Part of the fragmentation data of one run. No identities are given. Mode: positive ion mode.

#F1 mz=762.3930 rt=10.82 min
* 89.0619:1
* 105.0685:1
* 133.0839:1
* 177.1157:2
* 199.1348:1
* 221.1434:1
* 329.1879:1
* 385.1820:1
* 401.1461:1
* 401.1577:1
* 643.3735:1
* 732.3950:1
* 732.8866:1
* 732.9259:1
* 733.3943:1
* 740.3943:3
* 740.8915:1
* 762.4039:100

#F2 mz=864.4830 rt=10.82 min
* 194.1644:1
* 212.1248:1
* 269.1552:1
* 375.2242:2
* 387.1748:1
* 397.2468:1
* 417.1387:1
* 417.2172:1
* 445.1628:1
* 558.6509:1
* 574.3401:2
* 685.3621:2
* 686.3694:1
* 687.3814:1
* 688.8798:1
* 733.3986:1
* 733.9098:1
* 751.4328:1
* 776.9340:1
* 780.4852:1
* 783.9509:1
* 804.3290:1
* 822.4729:1
* 822.9178:1
* 822.9438:1
* 843.2856:1
* 847.3148:1
* 864.4827:100

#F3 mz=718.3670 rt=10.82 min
* 89.0587:1
* 105.0683:3
* 105.0762:1
* 133.0767:1
* 133.0867:1
* 221.1369:1
* 225.1242:1
* 243.1505:1
* 269.1580:1
* 297.1925:1
* 598.6672:1
* 674.3492:1
* 688.3800:1
* 688.8940:1
* 689.3839:2
* 689.8800:1
* 696.3455:2
* 696.3736:1
* 696.8593:1
* 718.3760:100

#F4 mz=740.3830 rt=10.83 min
* 89.0614:1
* 105.0710:3
* 105.0798:1
* 133.0868:1
* 175.1026:1
* 177.1115:1
* 269.1526:1
* 495.9438:1
* 659.2587:1
* 710.3842:2
* 710.8807:1
* 710.9172:1
* 711.3943:2
* 718.3616:1
* 718.3865:2
* 718.8729:1
* 718.9037:1
* 740.3911:100

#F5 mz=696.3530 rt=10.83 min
* 87.0469:10
* 89.0600:12
* 105.0707:100
* 133.0858:29
* 157.1237:11
* 175.0992:8
* 177.1061:9
* 177.1137:9
* 225.1359:13
* 251.1468:14
* 269.1505:11
* 274.1855:8
* 329.1932:32
* 375.9662:8
* 643.2346:8
* 649.0233:8
* 666.3569:11
* 666.8542:9
* 666.8739:16
* 674.3529:17
* 674.8411:21

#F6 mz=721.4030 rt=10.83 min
* 105.0672:50
* 105.0732:100
* 133.0829:12
* 133.0936:8
* 144.0735:18
* 166.0900:32
* 166.0993:14
* 188.1002:19
* 204.1032:9
* 210.2431:9
* 221.1443:7
* 225.1287:7
* 226.1306:13
* 227.1242:9
* 232.1393:16
* 247.1458:16
* 308.1839:8
* 314.6625:7
* 329.2058:21
* 657.3661:14
* 686.4323:8
* 688.3727:77
* 688.8635:13
* 688.8848:36
* 689.3878:7
* 703.4183:9
* 703.8309:11
* 721.4036:56

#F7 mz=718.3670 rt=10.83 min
* 105.0693:3
* 133.0903:1
* 177.1178:1
* 223.1259:1
* 327.1857:1
* 329.1826:1
* 329.1948:1
* 375.2249:1
* 688.3811:2
* 688.8846:2
* 689.3723:1
* 689.4055:1
* 696.3534:1
* 696.3750:1
* 696.4672:1
* 696.8600:1
* 718.3771:100

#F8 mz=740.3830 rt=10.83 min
* 89.0642:1
* 105.0678:2
* 105.0756:1
* 131.0829:1
* 133.0829:1
* 133.0916:1
* 177.1169:2
* 329.1904:1
* 686.0132:1
* 697.3735:1
* 710.3892:2
* 710.8646:1
* 710.8936:1
* 711.3781:2
* 711.3995:1
* 711.8925:1
* 718.3763:2
* 718.8743:1
* 718.9041:1
* 719.3673:1
* 740.3911:100

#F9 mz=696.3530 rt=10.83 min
* 89.0590:16
* 89.0648:11
* 105.0716:100
* 131.0851:14
* 133.0901:59
* 177.1228:24
* 209.1406:14
* 329.1914:11
* 461.2877:12
* 478.2877:11
* 666.3637:49
* 666.8610:11
* 666.8806:14
* 667.3561:11
* 667.3725:23
* 674.3428:54
* 674.8467:16

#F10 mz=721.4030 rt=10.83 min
* 89.0644:12
* 105.0712:100
* 131.0915:7
* 133.0874:12
* 144.0751:31
* 166.0888:11
* 177.1115:13
* 188.1007:20
* 199.1103:6
* 210.1147:9
* 221.1500:7
* 226.1191:9
* 232.1294:18
* 248.1290:6
* 251.1434:7
* 251.1526:14
* 286.1606:6
* 295.1856:7
* 330.1868:5
* 338.1891:17
* 352.1979:7
* 366.2025:7
* 373.2158:11
* 595.3439:10
* 674.8917:8
* 688.3818:87
* 688.8745:54
* 704.3521:7

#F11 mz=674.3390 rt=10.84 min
* 89.0605:9
* 103.0573:7
* 105.0704:100
* 117.0903:5
* 131.0695:7
* 131.0820:5
* 133.0834:17
* 133.0913:25
* 155.1046:7
* 177.1127:15
* 219.1296:6
* 221.1393:15
* 225.1294:20
* 251.1446:8
* 252.1528:10
* 315.1853:7
* 327.1704:6
* 329.1878:12
* 371.2046:7
* 454.8364:8
* 554.9726:9
* 559.3549:7
* 644.3494:11
* 644.8465:7
* 645.3486:8
* 645.3735:9
* 652.3408:21
* 652.8475:15

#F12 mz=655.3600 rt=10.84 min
* 105.0703:100
* 106.0742:5
* 133.0859:6
* 144.0771:13
* 251.1478:6
* 622.3416:11
* 622.8400:12
* 655.3693:17

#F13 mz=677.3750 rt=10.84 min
* 89.0655:5
* 105.0705:100
* 105.0799:15
* 106.0772:14
* 131.0874:6
* 133.0874:7
* 144.0751:28
* 166.0885:10
* 177.1194:4
* 188.0974:5
* 188.1055:14
* 204.1041:4
* 209.1320:6
* 232.1342:9
* 287.1613:7
* 327.1746:5
* 329.1958:8
* 382.2057:4
* 644.3514:22
* 644.8484:12
* 657.3696:8
* 677.3782:34

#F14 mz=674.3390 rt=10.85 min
* 87.0510:7
* 89.0601:17
* 105.0704:100
* 133.0867:49
* 133.0986:10
* 199.1230:6
* 221.1439:8
* 225.1290:6
* 251.1439:9
* 252.1457:5
* 327.1907:6
* 373.2302:6
* 595.3160:6
* 644.3398:9
* 644.8466:8
* 644.8639:12
* 645.3383:11
* 645.3664:10
* 645.8636:11
* 652.3400:33
* 652.8341:26

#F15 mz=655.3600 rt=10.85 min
* 89.0626:5
* 105.0709:100
* 106.0736:5
* 133.0878:4
* 144.0781:9
* 622.3417:14
* 622.8420:7

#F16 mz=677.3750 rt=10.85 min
* 89.0601:4
* 105.0702:100
* 106.0711:5
* 133.0904:5
* 144.0744:12
* 144.0842:6
* 166.0917:8
* 188.1030:13
* 210.1200:6
* 225.1281:5
* 253.1689:4
* 477.2797:4
* 644.3550:31
* 644.8398:6
* 644.8666:12
* 658.3998:5
* 677.3672:12

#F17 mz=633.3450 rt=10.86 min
* 105.0703:100
* 133.0864:8
* 144.0756:10
* 600.3247:10
* 633.3382:12

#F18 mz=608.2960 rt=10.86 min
* 89.0609:12
* 105.0706:100
* 106.0762:4
* 131.0866:5
* 133.0865:18
* 133.0928:5
* 177.1130:6
* 225.1281:8
* 251.1468:7
* 578.3130:4
* 579.3132:5
* 586.2935:8

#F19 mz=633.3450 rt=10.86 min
* 105.0708:100
* 600.3262:12
* 600.8229:5
* 633.3503:18

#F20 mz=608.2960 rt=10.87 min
* 89.0607:7
* 103.0555:4
* 105.0709:100
* 106.0732:6
* 133.0856:15
* 177.1110:7
* 225.1277:9
* 578.8174:6
* 578.8345:8
* 586.2967:13

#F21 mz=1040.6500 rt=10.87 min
* 89.0604:9
* 105.0726:7
* 133.0872:21
* 177.1136:14
* 265.1696:5
* 329.1917:17
* 373.2175:5
* 397.2469:6
* 477.2808:18
* 521.3037:5
* 919.5446:19
* 920.5468:7
* 1023.6066:100
* 1024.6085:77

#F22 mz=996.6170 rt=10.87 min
* 89.0612:1
* 105.0687:1
* 133.0847:3
* 133.0913:2
* 177.1116:3
* 177.1216:1
* 221.1396:1
* 253.1596:1
* 265.1627:1
* 309.1943:1
* 329.1910:3
* 353.2201:1
* 477.2823:4
* 875.5166:4
* 876.5227:2
* 979.5786:14
* 980.5822:10
* 996.6035:100

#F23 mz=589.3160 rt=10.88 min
* 105.0703:100
* 106.0725:6
* 133.0860:5

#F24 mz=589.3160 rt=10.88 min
* 89.0600:4
* 105.0709:100
* 251.1432:6
* 556.3021:10

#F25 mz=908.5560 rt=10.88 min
* 89.0578:1
* 89.0631:2
* 105.0700:4
* 133.0861:12
* 177.1134:6
* 221.1411:3
* 251.1442:2
* 265.1639:2
* 269.1593:1
* 309.1958:2
* 311.1655:1
* 313.1784:1
* 329.1905:8
* 330.1909:1
* 373.2184:2
* 477.2790:6
* 478.2803:1
* 683.4020:3
* 787.4584:16
* 788.4654:7
* 891.5251:23
* 892.5283:17
* 908.5500:100

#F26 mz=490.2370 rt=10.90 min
* 93.0731:38
* 103.0624:43
* 105.0644:20
* 105.0738:91
* 142.0594:23
* 155.0672:20
* 178.0056:22
* 225.1344:32
* 241.1304:81
* 243.1203:24
* 243.1314:29
* 287.1479:34
* 316.1804:23
* 320.1416:30
* 331.1610:21
* 332.1798:32
* 361.8546:28
* 419.2223:37
* 428.2167:100
* 430.2185:32
* 435.2206:38
* 436.2359:58
* 437.7214:37
* 438.2404:30
* 463.2594:26
* 464.2616:22
* 472.3575:25
* 480.2412:39

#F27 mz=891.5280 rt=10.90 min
* 89.0592:17
* 105.0706:35
* 133.0867:100
* 175.0982:8
* 177.1108:35
* 177.1195:10
* 221.1416:17
* 225.1271:10
* 251.1439:17
* 253.1601:7
* 265.1657:6
* 309.1918:15
* 311.1631:5
* 313.1781:7
* 327.1781:12
* 329.1910:66
* 330.1953:11
* 373.2182:26
* 441.2676:5
* 477.2782:37
* 478.2806:8
* 683.4025:20
* 684.4070:8
* 787.4410:11
* 787.4695:23
* 788.4648:11
* 875.5191:9
* 891.5204:13

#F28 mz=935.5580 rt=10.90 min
* 89.0617:40
* 105.0713:27
* 131.0684:7
* 131.0856:9
* 133.0867:100
* 175.0975:9
* 177.1129:72
* 221.1389:20
* 251.1449:16
* 253.1586:11
* 265.1663:8
* 309.1920:11
* 327.1759:10
* 329.1921:72
* 353.2202:13
* 373.2155:25
* 374.2238:9
* 415.2382:7
* 445.2609:6
* 477.2748:33
* 477.2943:14
* 478.2819:16
* 727.4220:14
* 787.4675:8
* 831.4872:42
* 832.4976:21
* 919.5460:7
* 935.5716:16

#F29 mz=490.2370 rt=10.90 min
* 82.0640:9
* 105.0659:34
* 105.0729:100
* 140.0855:11
* 155.0735:25
* 199.0942:20
* 225.1269:15
* 227.1238:18
* 243.1266:27
* 244.1294:14
* 265.3320:34
* 267.1529:9
* 273.1281:18
* 287.1569:14
* 289.0596:11
* 331.1782:15
* 362.8416:13
* 375.2141:12
* 376.2162:10
* 404.2054:10
* 413.1877:17
* 429.2302:12
* 429.2427:12
* 435.2143:12
* 435.2328:12
* 436.2210:15
* 463.2664:17
* 479.2531:14

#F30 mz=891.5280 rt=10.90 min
* 89.0594:29
* 89.0647:17
* 105.0701:39
* 131.0695:6
* 131.0805:6
* 133.0867:100
* 177.1122:65
* 221.1415:15
* 225.1291:11
* 251.1428:13
* 253.1627:14
* 265.1642:15
* 269.1537:7
* 309.1895:7
* 313.1853:8
* 327.1721:10
* 329.1903:66
* 330.1919:9
* 373.2069:8
* 373.2227:11
* 397.2384:6
* 477.2773:32
* 478.2870:16
* 683.4003:23
* 684.4035:11
* 787.4597:32
* 788.4611:15
* 891.5356:7

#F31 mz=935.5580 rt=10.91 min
* 89.0586:23
* 105.0703:42
* 131.0754:8
* 131.0873:13
* 133.0865:100
* 175.1001:19
* 177.1124:55
* 221.1339:10
* 221.1458:16
* 225.1256:9
* 251.1451:11
* 253.1549:10
* 265.1660:11
* 309.1859:6
* 311.1690:9
* 313.1791:9
* 329.1894:68
* 330.1902:6
* 330.2029:6
* 373.2196:23
* 373.2315:7
* 477.2633:10
* 477.2805:43
* 478.2844:14
* 727.4487:6
* 831.4927:47
* 832.4963:18
* 935.5455:26

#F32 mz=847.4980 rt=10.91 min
* 89.0565:10
* 89.0623:31
* 105.0693:39
* 105.0777:6
* 131.0910:14
* 133.0867:100
* 177.1131:47
* 221.1420:20
* 225.1281:14
* 251.1427:13
* 253.1600:6
* 265.1635:7
* 269.1531:7
* 309.1985:6
* 313.1817:6
* 327.1834:7
* 329.1914:45
* 330.1950:13
* 373.2173:28
* 374.2248:8
* 477.2768:22
* 477.2925:13
* 478.2848:8
* 639.3734:23
* 640.3768:12
* 699.4114:7
* 743.4380:27
* 744.4375:15

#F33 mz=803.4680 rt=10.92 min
* 89.0608:23
* 105.0709:38
* 131.0723:14
* 131.0870:6
* 133.0869:100
* 177.1134:46
* 221.1415:6
* 225.1258:12
* 251.1397:11
* 251.1537:8
* 253.1582:7
* 265.1659:6
* 269.1489:6
* 269.1593:7
* 313.1810:13
* 327.1773:10
* 329.1924:49
* 330.1945:8
* 373.2177:21
* 463.2643:7
* 477.2812:22
* 507.2985:6
* 595.3508:55
* 596.3471:11
* 622.3343:10
* 622.8477:6
* 699.4038:17
* 699.4233:13

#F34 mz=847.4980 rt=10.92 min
* 89.0594:16
* 89.0667:5
* 105.0701:36
* 105.0761:12
* 131.0705:7
* 131.0842:11
* 133.0865:100
* 134.0878:5
* 175.1048:5
* 177.1137:45
* 221.1398:13
* 225.1268:7
* 225.1383:6
* 251.1447:15
* 253.1606:8
* 265.1639:11
* 269.1565:10
* 329.1913:53
* 330.1947:6
* 373.2134:27
* 374.2209:5
* 417.2503:5
* 477.2763:27
* 639.3758:32
* 640.3819:13
* 743.4333:11
* 743.4556:14
* 744.4478:15

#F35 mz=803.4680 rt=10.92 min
* 87.0454:9
* 89.0597:26
* 105.0689:30
* 105.0763:13
* 131.0699:6
* 131.0849:8
* 133.0862:100
* 175.0953:7
* 177.1123:49
* 225.1230:7
* 225.1350:8
* 251.1436:17
* 253.1629:13
* 265.1663:7
* 269.1559:22
* 313.1835:11
* 329.1895:48
* 330.1954:8
* 373.2177:33
* 374.2258:10
* 463.2684:8
* 477.2801:21
* 478.2777:7
* 551.3340:6
* 595.3487:71
* 596.3511:11
* 655.3887:13
* 699.4111:31

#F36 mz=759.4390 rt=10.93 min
* 89.0612:33
* 105.0715:68
* 131.0714:15
* 133.0878:100
* 177.1132:46
* 221.1390:10
* 225.1277:22
* 251.1427:10
* 269.1496:21
* 269.1619:18
* 270.1632:11
* 313.1775:9
* 327.1733:11
* 329.1917:44
* 330.1959:10
* 359.2016:8
* 373.2217:46
* 374.2206:8
* 447.2665:12
* 477.2790:7
* 477.2911:12
* 507.2824:10
* 551.3206:74
* 552.3313:19
* 578.3089:27
* 578.8162:18
* 611.3591:8
* 655.3871:29

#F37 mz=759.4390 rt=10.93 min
* 89.0612:36
* 105.0707:68
* 131.0730:13
* 133.0864:100
* 177.1136:42
* 177.1276:6
* 209.1185:9
* 221.1389:8
* 225.1275:27
* 225.1378:8
* 251.1484:8
* 253.1666:5
* 269.1579:39
* 313.1832:15
* 327.1754:6
* 329.1908:29
* 373.2177:21
* 374.2271:6
* 447.2594:13
* 477.2769:8
* 507.2957:6
* 551.3221:62
* 552.3168:8
* 552.3401:10
* 578.3114:10
* 578.8093:11
* 655.3854:20
* 656.3878:6

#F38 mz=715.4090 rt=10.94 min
* 89.0613:33
* 105.0703:65
* 121.0652:13
* 133.0864:87
* 133.1030:19
* 165.0930:9
* 175.1021:9
* 177.1090:30
* 177.1225:21
* 209.1209:11
* 225.1300:42
* 251.1411:9
* 265.1791:15
* 269.1463:15
* 269.1561:40
* 313.1740:29
* 329.1902:33
* 330.1942:9
* 373.2162:25
* 385.1753:9
* 403.2325:49
* 463.2702:10
* 507.2966:100
* 508.2910:20
* 508.3106:12
* 534.2828:9
* 534.7982:18
* 535.2847:8

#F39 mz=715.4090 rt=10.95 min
* 89.0577:19
* 89.0670:21
* 105.0695:55
* 106.0752:7
* 121.0696:9
* 131.0825:12
* 133.0869:77
* 177.1156:29
* 209.1187:12
* 209.1342:8
* 221.1397:8
* 223.1142:14
* 225.1291:17
* 227.1283:7
* 251.1471:7
* 269.1546:28
* 313.1843:24
* 315.1771:12
* 329.1913:19
* 330.2056:7
* 373.2144:12
* 403.2355:43
* 419.2438:7
* 463.2618:7
* 463.2757:9
* 507.3016:100
* 508.2989:15
* 611.3607:12

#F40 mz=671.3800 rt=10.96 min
* 89.0608:24
* 105.0700:46
* 106.0744:10
* 117.1006:5
* 121.0682:14
* 133.0865:48
* 165.0976:8
* 177.1127:29
* 177.1223:9
* 209.1096:7
* 223.1137:8
* 225.1251:24
* 253.1361:8
* 253.1620:6
* 269.1566:31
* 271.1528:17
* 313.1780:16
* 314.1880:6
* 359.2056:100
* 360.2071:8
* 360.2201:9
* 385.1862:6
* 419.2415:11
* 463.2700:81
* 464.2664:10
* 464.2853:6
* 523.3331:7
* 671.3848:6

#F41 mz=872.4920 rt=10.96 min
* 509.8203:1
* 790.4048:1
* 872.4895:100

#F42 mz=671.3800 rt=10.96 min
* 89.0571:9
* 89.0653:9
* 105.0703:48
* 105.0761:18
* 121.0647:11
* 131.0839:9
* 133.0861:58
* 134.0962:5
* 165.0934:15
* 177.1109:20
* 177.1187:8
* 209.1207:7
* 209.1328:7
* 223.1097:5
* 225.1293:16
* 225.1380:6
* 253.1448:5
* 269.1519:32
* 270.1701:9
* 271.1616:8
* 313.1763:5
* 315.1803:12
* 359.2079:100
* 360.2094:11
* 373.2195:9
* 419.2531:8
* 463.2716:75
* 464.2828:11

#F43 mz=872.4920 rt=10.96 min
* 171.1033:1
* 420.2286:1
* 495.7862:1
* 832.5037:1
* 872.4930:100

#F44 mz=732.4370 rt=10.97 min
* 89.0602:6
* 105.0700:8
* 133.0862:30
* 177.1127:13
* 221.1396:5
* 269.1547:6
* 329.1902:11
* 373.2181:9
* 403.2334:16
* 477.2802:4
* 507.2942:100
* 508.2986:23
* 611.3569:64
* 612.3611:23
* 715.4213:7
* 732.4464:8

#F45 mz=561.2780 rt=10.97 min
* 428.2127:90
* 429.2143:49
* 456.2321:90
* 457.2221:100

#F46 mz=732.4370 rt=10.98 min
* 105.0711:11
* 133.0869:24
* 177.1132:15
* 225.1300:4
* 269.1553:6
* 329.1896:10
* 373.2152:7
* 403.2322:11
* 477.2850:4
* 507.2954:100
* 508.2993:20
* 611.3577:70
* 612.3616:23
* 715.4187:6
* 732.4459:6

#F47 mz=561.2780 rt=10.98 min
* 367.1719:71
* 368.1933:54
* 428.2198:67
* 456.2257:65
* 457.2406:100

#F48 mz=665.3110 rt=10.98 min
* 100.1068:51
* 128.0206:49
* 199.1292:73
* 234.1907:100
* 235.1661:80
* 311.8900:47
* 331.1850:45
* 355.2344:53
* 385.1881:57
* 443.2003:78
* 501.3302:96
* 525.0485:41
* 605.3710:43
* 607.2789:49
* 629.3836:67
* 631.2980:45
* 647.5635:80
* 652.6782:51

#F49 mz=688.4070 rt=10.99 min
* 89.0607:5
* 105.0702:18
* 133.0875:13
* 177.1124:12
* 329.1911:6
* 359.2075:41
* 373.2200:4
* 463.2687:100
* 464.2725:28
* 567.3327:23
* 568.3368:8

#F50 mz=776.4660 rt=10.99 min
* 89.0550:7
* 105.0680:26
* 133.0872:51
* 177.1028:7
* 177.1116:16
* 177.1235:11
* 221.1369:7
* 265.1634:6
* 269.1457:7
* 329.1943:33
* 330.1885:10
* 373.2151:9
* 477.2679:8
* 477.2951:9
* 551.3194:92
* 551.3622:7
* 552.3139:8
* 552.3361:37
* 567.3355:8
* 611.3635:8
* 655.3842:100
* 656.3931:41
* 657.3969:11
* 664.6013:7
* 685.2630:7
* 759.4534:30
* 760.4426:11
* 760.4694:14

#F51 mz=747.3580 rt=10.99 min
* 133.0859:1
* 144.0807:1
* 225.0774:1
* 229.2234:1
* 269.0767:1
* 371.7135:1
* 384.1848:1
* 385.1643:3
* 385.1852:12
* 385.2169:1
* 386.1862:3
* 391.8084:2
* 429.2511:1
* 433.2226:1
* 544.7511:3
* 547.3593:2
* 548.2734:1
* 549.3251:1
* 557.3119:1
* 594.1082:1
* 611.3625:1
* 665.3038:1
* 712.4210:2
* 718.4619:2
* 730.4008:1
* 730.5051:1
* 736.1393:4
* 747.3690:100

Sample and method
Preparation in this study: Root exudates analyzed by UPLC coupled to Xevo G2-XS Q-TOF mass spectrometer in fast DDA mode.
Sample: run type: pooled QC
Title: CoverCrop RootExudates LCMS/MS DDA
Accession: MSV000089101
